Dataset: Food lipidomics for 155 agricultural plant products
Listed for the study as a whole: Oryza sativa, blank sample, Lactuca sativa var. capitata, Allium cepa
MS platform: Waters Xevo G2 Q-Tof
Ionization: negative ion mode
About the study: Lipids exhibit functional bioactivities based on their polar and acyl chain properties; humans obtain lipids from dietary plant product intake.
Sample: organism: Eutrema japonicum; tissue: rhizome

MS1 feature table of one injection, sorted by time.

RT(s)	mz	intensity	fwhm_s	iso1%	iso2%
801	210.953	2.4e2	2	-	-
801	144.882	2.2e2	9	-	-
801	257.817	1.9e2	2	-	-
802	142.882	2.8e2	2	-	-
802	137.010	1.7e2	3	-	-
802	263.894	1.5e2	2	-	-
802	206.972	1.4e2	2	-	-
802	174.955	2.9e2	2	-	-
802	168.888	2.0e2	2	-	-
802	107.026	1.8e2	2	-	-
802	182.918	4.4e2	1	-	-
803	121.039	2.1e2	4	-	-
803	136.049	1.3e2	2	-	-
803	219.849	4.8e2	2	-	-
803	160.845	2.2e2	3	-	-
803	189.858	2.9e2	4	-	-
803	168.892	1.5e2	1	-	-
804	341.043	2.7e2	2	-	-
804	278.740	1.9e2	3	-	-
804	141.866	3.6e2	2	-	-
805	276.740	1.5e2	3	-	-
805	184.949	3.2e2	1	-	-
805	146.964	2.5e2	2	-	-
805	197.805	1.5e2	3	-	-
806	210.946	3.7e2	2	-	-
806	143.868	2.3e2	1	-	-
806	232.761	1.9e2	1	-	-
806	137.007	1.2e2	2	-	-
806	210.950	5.4e2	2	-	-
806	221.842	3.4e2	2	-	-
806	174.953	1.4e2	4	-	-
807	107.025	2.9e2	1	-	-
807	160.846	1.6e2	2	-	-
807	278.743	1.5e2	2	-	-
807	144.058	1.6e2	2	-	-
807	168.888	1.8e2	3	-	-
807	166.907	2.4e2	2	-	-
808	136.861	4.6e2	2	-	-
808	219.845	3.3e2	6	-	-
808	157.045	1.2e2	2	-	-
808	187.863	5.2e2	2	-	-
808	162.839	3.1e2	6	-	-
808	221.843	3.0e2	2	-	-
808	142.881	2.4e2	2	-	-
809	121.040	2.7e2	3	-	-
809	195.809	2.6e2	3	-	-
809	252.997	1.5e2	2	-	-
809	320.716	4.9e2	3	-	-
809	120.057	1.3e2	2	-	-
810	180.923	4.9e2	2	-	-
810	178.977	2.3e2	3	-	-
810	182.920	3.6e2	3	-	-
810	132.870	3.5e2	2	-	-
810	144.881	2.0e2	2	-	-
810	122.037	1.3e2	2	-	-
811	180.915	3.0e2	2	-	-
811	221.846	3.4e2	2	-	-
811	182.923	3.3e2	2	-	-
811	134.036	2.4e2	2	-	-
811	322.712	2.4e2	2	-	-
811	234.758	1.2e2	3	-	-
812	180.927	3.0e2	2	-	-
812	210.949	2.6e2	2	-	-
812	170.879	2.3e2	1	-	-
812	106.042	1.6e2	2	-	-
812	168.891	1.4e2	3	-	-
812	324.711	2.0e2	2	-	-
812	143.869	1.5e2	4	-	-
813	148.049	2.8e2	2	-	-
813	299.004	1.8e2	3	-	-
813	187.862	3.1e2	4	-	-
813	278.741	3.0e2	3	-	-
813	320.723	2.4e2	2	-	-
813	695.470	1.8e2	1	-	-
813	170.884	2.0e2	2	-	-
814	109.038	5.5e2	1	-	-
814	214.881	2.5e2	3	-	-
814	136.863	1.8e2	3	-	-
814	134.865	5.8e2	5	-	-
814	322.715	4.0e2	2	-	-
814	174.957	2.2e2	4	-	-
814	197.813	1.4e2	2	-	-
814	160.841	2.7e2	2	-	-
814	106.041	1.8e2	3	-	-
815	160.844	3.9e2	2	-	-
815	189.857	3.7e2	4	-	-
815	324.717	1.7e2	2	-	-
815	141.868	3.1e2	3	-	-
815	221.841	2.5e2	2	-	-
816	109.041	5.9e2	5	-	-
816	143.868	1.3e2	2	-	-
816	130.040	2.8e2	3	-	-
816	182.920	4.0e2	3	-	-
816	210.951	3.6e2	2	-	-
816	146.037	2.1e2	1	-	-
816	166.910	1.4e2	1	-	-
816	234.759	3.0e2	1	-	-
816	197.807	2.6e2	2	-	-
817	142.882	2.3e2	2	-	-
817	137.006	2.2e2	2	-	-
817	160.840	2.4e2	2	-	-
817	180.927	3.6e2	1	-	-
817	320.724	3.3e2	2	-	-
818	255.822	1.8e2	3	-	-
818	295.046	1.5e2	2	-	-
818	195.811	3.9e2	1	-	-
818	168.886	1.6e2	1	-	-
818	123.054	1.3e2	1	-	-
818	219.844	3.5e2	5	-	-
818	144.877	2.8e2	2	-	-
818	143.862	1.7e2	2	-	-
818	106.041	1.4e2	3	-	-
818	148.049	1.2e2	2	-	-
819	180.923	3.4e2	2	-	-
819	318.721	1.4e2	2	-	-
819	197.810	2.3e2	7	-	-
819	252.998	1.7e2	5	-	-
819	221.839	2.4e2	3	-	-
820	187.863	3.1e2	2	-	-
820	195.910	2.4e2	1	-	-
820	178.974	2.0e2	2	-	-
820	174.956	3.2e2	2	-	-
820	142.886	2.3e2	2	-	-
820	210.948	3.7e2	2	-	-
820	341.046	2.8e2	4	-	-
820	125.871	1.5e2	2	-	-
821	189.859	1.6e2	3	-	-
821	276.737	1.6e2	2	-	-
821	134.034	1.2e2	5	-	-
821	182.925	2.4e2	2	-	-
821	195.814	2.1e2	2	-	-
822	261.894	1.7e2	2	-	-
822	143.865	1.2e2	2	-	-
822	132.866	4.1e2	2	-	-
822	166.910	1.5e2	4	-	-
823	160.843	3.5e2	2	-	-
823	197.813	2.8e2	1	-	-
823	141.869	3.1e2	2	-	-
823	232.764	1.5e2	2	-	-
823	146.963	2.8e2	2	-	-
824	162.840	2.0e2	2	-	-
824	142.883	2.0e2	1	-	-
824	121.044	1.4e2	2	-	-
824	109.039	4.3e2	3	-	-
824	144.881	2.6e2	6	-	-
825	261.894	1.8e2	2	-	-
825	174.957	1.6e2	3	-	-
825	243.903	2.1e2	1	-	-
825	221.841	3.9e2	1	-	-
825	141.868	3.1e2	1	-	-
825	136.863	2.4e2	4	-	-
825	168.887	2.2e2	3	-	-
826	257.822	1.7e2	2	-	-
826	182.921	3.0e2	3	-	-
826	320.715	2.4e2	2	-	-
826	278.739	1.9e2	3	-	-
826	318.716	3.4e2	2	-	-
827	286.753	3.4e2	2	-	-
827	219.848	5.3e2	7	-	-
827	178.978	2.0e2	4	-	-
828	230.765	2.0e2	2	-	-
828	695.470	1.7e2	3	-	-
829	195.810	3.4e2	1	-	-
829	109.042	4.5e2	4	-	-
830	132.861	2.8e2	2	-	-
830	142.880	1.4e2	2	-	-
830	136.863	3.4e2	1	-	-
830	197.811	3.1e2	5	-	-
830	121.040	2.8e2	3	-	-
830	322.709	2.1e2	2	-	-
830	107.025	1.8e2	2	-	-
831	141.867	3.0e2	5	-	-
831	278.737	2.3e2	1	-	-
831	178.979	3.6e2	2	-	-
831	170.880	1.8e2	2	-	-
831	141.872	1.5e2	2	-	-
832	210.948	3.5e2	3	-	-
832	144.874	1.6e2	3	-	-
832	144.058	1.5e2	3	-	-
832	168.906	1.4e2	2	-	-
832	295.044	2.0e2	2	-	-
832	163.909	2.4e2	2	-	-
833	107.023	1.8e2	3	-	-
833	168.887	1.2e2	2	-	-
833	221.840	2.4e2	2	-	-
833	122.899	1.8e2	2	-	-
834	180.838	5.8e2	4	-	-
834	197.807	3.3e2	4	-	-
834	170.888	1.5e2	2	-	-
834	119.024	1.8e2	2	-	-
834	137.011	2.2e2	2	-	-
834	187.863	4.6e2	1	-	-
835	180.925	3.2e2	4	-	-
835	136.864	2.0e2	3	-	-
835	162.837	2.8e2	2	-	-
835	195.811	2.6e2	5	-	-
836	162.841	2.5e2	1	-	-
836	276.740	2.3e2	2	-	-
836	206.972	1.9e2	2	-	-
836	134.034	2.5e2	2	-	-
836	182.922	1.9e2	2	-	-
836	160.841	2.7e2	1	-	-
837	144.882	2.4e2	2	-	-
837	255.824	1.8e2	1	-	-
838	189.860	2.1e2	3	-	-
838	276.745	1.9e2	2	-	-
838	162.840	2.1e2	4	-	-
838	143.867	1.9e2	3	-	-
838	118.040	1.4e2	2	-	-
838	320.716	2.0e2	3	-	-
839	197.812	4.6e2	2	-	-
839	160.841	3.9e2	2	-	-
839	123.056	1.6e2	3	-	-
839	121.035	1.5e2	2	-	-
839	141.870	2.4e2	1	-	-
839	261.896	1.4e2	2	-	-
840	219.847	5.9e2	5	-	-
840	168.890	3.1e2	2	-	-
840	180.920	4.2e2	3	-	-
840	230.762	2.0e2	2	-	-
841	257.821	3.6e2	2	-	-
841	187.860	3.0e2	5	-	-
841	320.720	2.6e2	2	-	-
841	107.024	2.2e2	1	-	-
841	178.978	2.1e2	3	-	-
841	146.937	1.8e2	3	-	-
841	136.048	1.3e2	1	-	-
841	130.040	1.2e2	3	-	-
841	189.859	2.1e2	2	-	-
842	322.716	3.9e2	4	-	-
842	276.744	1.7e2	1	-	-
842	210.949	3.4e2	3	-	-
842	295.051	2.0e2	3	-	-
842	182.918	1.4e2	2	-	-
842	160.845	5.4e2	2	-	-
842	121.040	2.8e2	2	-	-
842	136.863	1.9e2	2	-	-
843	162.837	1.9e2	2	-	-
843	206.970	1.6e2	4	-	-
843	221.841	3.2e2	2	-	-
843	168.889	2.6e2	3	-	-
843	141.018	1.5e2	2	-	-
843	180.927	2.8e2	1	-	-
844	221.846	3.0e2	1	-	-
844	133.040	2.4e2	2	-	-
844	144.881	2.3e2	1	-	-
844	134.865	5.6e2	2	-	-
844	318.719	1.3e2	2	-	-
844	210.951	3.7e2	2	-	-
844	143.866	1.5e2	2	-	-
845	195.811	2.6e2	4	-	-
845	278.743	2.1e2	2	-	-
845	299.004	1.3e2	1	-	-
845	148.051	1.7e2	2	-	-
845	174.951	2.7e2	1	-	-
846	243.898	4.6e2	1	-	-
846	252.999	1.7e2	5	-	-
846	137.006	3.1e2	2	-	-
846	182.921	2.6e2	4	-	-
846	341.044	2.6e2	2	-	-
846	142.881	1.9e2	3	-	-
846	146.966	1.4e2	3	-	-
846	261.889	2.4e2	2	-	-
847	141.866	2.0e2	5	-	-
847	320.723	1.9e2	2	-	-
847	130.039	1.4e2	2	-	-
847	257.821	1.4e2	2	-	-
847	206.975	2.3e2	3	-	-
847	261.894	2.2e2	3	-	-
847	303.942	1.3e2	3	-	-
848	121.037	3.5e2	2	-	-
848	180.927	2.0e2	2	-	-
849	106.039	1.5e2	3	-	-
849	164.837	1.4e2	3	-	-
849	134.033	1.3e2	3	-	-
849	221.840	3.5e2	3	-	-
849	182.921	1.6e2	1	-	-
849	142.885	2.6e2	4	-	-
850	197.813	3.3e2	1	-	-
850	100.932	1.8e2	3	-	-
850	214.881	2.0e2	1	-	-
850	206.972	3.4e2	1	-	-
850	102.947	1.5e2	2	-	-
851	182.925	2.6e2	1	-	-
851	178.979	2.8e2	2	-	-
851	322.720	4.4e2	2	-	-
851	320.718	3.9e2	5	-	-
851	210.948	3.5e2	2	-	-
851	120.058	1.7e2	3	-	-
851	102.950	2.2e2	2	-	-
851	160.841	1.4e2	2	-	-
852	141.866	4.4e2	2	-	-
852	221.843	2.7e2	1	-	-
852	214.877	3.8e2	2	-	-
852	197.811	3.3e2	2	-	-
852	144.882	2.3e2	2	-	-
853	221.839	3.9e2	1	-	-
853	295.046	2.2e2	2	-	-
853	162.837	2.1e2	4	-	-
853	134.863	4.4e2	2	-	-
853	257.821	1.9e2	4	-	-
853	180.838	5.4e2	4	-	-
853	160.844	2.7e2	3	-	-
854	322.715	3.4e2	2	-	-
854	180.920	3.4e2	2	-	-
854	136.862	1.9e2	2	-	-
854	107.026	1.6e2	3	-	-
854	122.895	1.5e2	2	-	-
854	195.811	3.3e2	6	-	-
854	144.882	2.2e2	2	-	-
854	243.900	2.1e2	3	-	-
855	199.808	2.2e2	2	-	-
855	199.805	2.2e2	2	-	-
856	178.978	1.8e2	3	-	-
856	182.924	1.8e2	2	-	-
856	189.863	1.6e2	2	-	-
856	100.933	2.5e2	1	-	-
856	278.741	2.0e2	1	-	-
857	187.863	3.8e2	2	-	-
857	197.807	3.5e2	6	-	-
857	141.870	2.9e2	1	-	-
857	206.973	2.4e2	1	-	-
857	187.858	2.0e2	2	-	-
857	180.837	5.6e2	2	-	-
858	195.813	2.9e2	2	-	-
858	160.843	2.7e2	4	-	-
858	180.922	2.0e2	1	-	-
858	324.713	1.7e2	2	-	-
858	191.028	1.6e2	3	-	-
858	320.719	2.7e2	2	-	-
858	136.864	2.4e2	5	-	-
858	121.034	2.4e2	3	-	-
859	107.022	1.3e2	6	-	-
859	125.872	1.3e2	4	-	-
859	142.884	2.5e2	2	-	-
859	106.037	2.1e2	2	-	-
859	132.868	3.9e2	4	-	-
859	252.996	2.7e2	2	-	-
859	182.953	1.5e2	2	-	-
860	144.878	2.7e2	2	-	-
860	219.845	4.3e2	1	-	-
860	121.041	1.2e2	1	-	-
860	136.049	1.8e2	3	-	-
860	189.859	2.2e2	2	-	-
860	162.841	2.2e2	3	-	-
861	255.821	2.0e2	1	-	-
861	221.843	5.9e2	3	-	-
861	134.869	3.5e2	2	-	-
861	160.838	4.1e2	2	-	-
862	143.865	1.9e2	1	-	-
862	106.040	2.1e2	2	-	-
862	100.935	1.5e2	2	-	-
863	197.808	2.8e2	5	-	-
863	168.886	2.7e2	2	-	-
864	219.846	5.9e2	3	-	-
864	142.883	2.9e2	2	-	-
864	197.808	2.8e2	5	-	-
865	120.056	1.7e2	3	-	-
865	221.843	3.0e2	3	-	-
865	303.937	1.3e2	2	-	-
865	143.867	1.4e2	3	-	-
865	257.820	1.3e2	1	-	-
865	210.949	4.1e2	8	-	-
866	182.920	1.7e2	1	-	-
866	187.861	3.0e2	4	-	-
866	255.824	1.8e2	2	-	-
866	100.933	1.4e2	1	-	-
866	146.878	1.3e2	2	-	-
866	214.880	4.4e2	1	-	-
866	136.859	2.4e2	1	-	-
866	141.868	4.4e2	2	-	-
867	134.865	5.3e2	3	-	-
867	121.040	3.0e2	2	-	-
867	180.845	3.9e2	1	-	-
867	195.810	3.7e2	3	-	-
867	137.006	1.5e2	2	-	-
868	169.879	2.0e2	2	-	-
868	322.715	3.3e2	4	-	-
868	162.839	1.5e2	1	-	-
